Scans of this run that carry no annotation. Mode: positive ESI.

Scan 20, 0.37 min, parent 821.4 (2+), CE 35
> productMz 668.3 ab 49
> productMz 682.2 ab 58
> productMz 682.9 ab 28
> productMz 739.0 ab 43
> productMz 804.3 ab 94
> productMz 812.7 ab 100
> productMz 1133.5 ab 35
> productMz 1169.4 ab 41
> productMz 1226.6 ab 47
> productMz 1246.6 ab 53

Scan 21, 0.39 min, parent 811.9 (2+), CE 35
> productMz 667.0 ab 11
> productMz 680.2 ab 23
> productMz 681.0 ab 39
> productMz 723.5 ab 12
> productMz 737.2 ab 100
> productMz 738.1 ab 18
> productMz 789.0 ab 20
> productMz 794.2 ab 12
> productMz 1165.6 ab 11
> productMz 1166.5 ab 12

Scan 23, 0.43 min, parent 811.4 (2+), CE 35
> productMz 666.5 ab 7
> productMz 679.8 ab 23
> productMz 680.4 ab 28
> productMz 681.0 ab 9
> productMz 722.7 ab 14
> productMz 736.7 ab 100
> productMz 737.5 ab 18
> productMz 788.2 ab 18
> productMz 1164.5 ab 14
> productMz 1165.6 ab 13

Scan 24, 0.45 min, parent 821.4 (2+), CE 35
> productMz 668.5 ab 60
> productMz 682.3 ab 52
> productMz 683.0 ab 29
> productMz 733.7 ab 30
> productMz 739.0 ab 38
> productMz 804.2 ab 61
> productMz 812.8 ab 100
> productMz 1169.5 ab 32
> productMz 1226.5 ab 43
> productMz 1246.6 ab 34

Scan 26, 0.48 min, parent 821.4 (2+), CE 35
> productMz 682.5 ab 83
> productMz 733.7 ab 40
> productMz 739.1 ab 57
> productMz 799.1 ab 45
> productMz 804.2 ab 58
> productMz 805.0 ab 42
> productMz 812.4 ab 49
> productMz 813.1 ab 100
> productMz 1169.4 ab 40
> productMz 1226.6 ab 51

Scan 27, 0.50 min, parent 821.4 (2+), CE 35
> productMz 668.5 ab 59
> productMz 682.4 ab 90
> productMz 725.1 ab 28
> productMz 739.1 ab 57
> productMz 804.2 ab 63
> productMz 812.7 ab 100
> productMz 1133.5 ab 38
> productMz 1169.5 ab 41
> productMz 1226.5 ab 46
> productMz 1246.6 ab 42

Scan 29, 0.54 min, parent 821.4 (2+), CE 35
> productMz 668.4 ab 58
> productMz 682.4 ab 100
> productMz 739.0 ab 50
> productMz 804.3 ab 69
> productMz 812.4 ab 65
> productMz 813.0 ab 64
> productMz 1133.5 ab 43
> productMz 1169.5 ab 46
> productMz 1226.5 ab 56
> productMz 1246.7 ab 50

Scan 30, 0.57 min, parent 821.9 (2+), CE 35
> productMz 668.5 ab 43
> productMz 682.6 ab 79
> productMz 739.0 ab 41
> productMz 804.5 ab 55
> productMz 812.7 ab 100
> productMz 813.5 ab 35
> productMz 1133.5 ab 40
> productMz 1169.4 ab 29
> productMz 1226.5 ab 51
> productMz 1246.6 ab 33

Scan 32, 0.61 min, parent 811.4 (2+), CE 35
> productMz 666.6 ab 9
> productMz 680.1 ab 48
> productMz 681.0 ab 11
> productMz 723.0 ab 10
> productMz 736.7 ab 100
> productMz 737.5 ab 19
> productMz 788.2 ab 17
> productMz 793.6 ab 8
> productMz 1164.5 ab 14
> productMz 1165.5 ab 13

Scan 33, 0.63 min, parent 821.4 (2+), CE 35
> productMz 668.2 ab 41
> productMz 677.1 ab 30
> productMz 682.5 ab 88
> productMz 724.9 ab 28
> productMz 804.3 ab 57
> productMz 812.7 ab 100
> productMz 1133.5 ab 41
> productMz 1169.5 ab 53
> productMz 1226.5 ab 41
> productMz 1246.6 ab 36

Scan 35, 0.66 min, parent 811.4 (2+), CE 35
> productMz 666.2 ab 12
> productMz 679.8 ab 23
> productMz 680.5 ab 38
> productMz 723.1 ab 10
> productMz 736.7 ab 100
> productMz 737.5 ab 17
> productMz 788.2 ab 19
> productMz 793.8 ab 9
> productMz 1164.5 ab 13
> productMz 1165.6 ab 13

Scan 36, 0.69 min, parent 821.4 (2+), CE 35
> productMz 668.6 ab 52
> productMz 682.5 ab 75
> productMz 739.0 ab 41
> productMz 804.4 ab 31
> productMz 805.1 ab 30
> productMz 812.8 ab 100
> productMz 1133.5 ab 30
> productMz 1169.5 ab 34
> productMz 1226.5 ab 37
> productMz 1246.6 ab 38

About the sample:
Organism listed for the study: Eucalyptus camaldulensis
Mass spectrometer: LTQ-FT (Thermo Fisher Scientific)
Sample: organism: Eucalyptus camaldulensis; tissue: leaf; isolate: KDRI2022_SE32_EC0001
Title: Eucalyptus camaldulensis leaf metabolite analysis
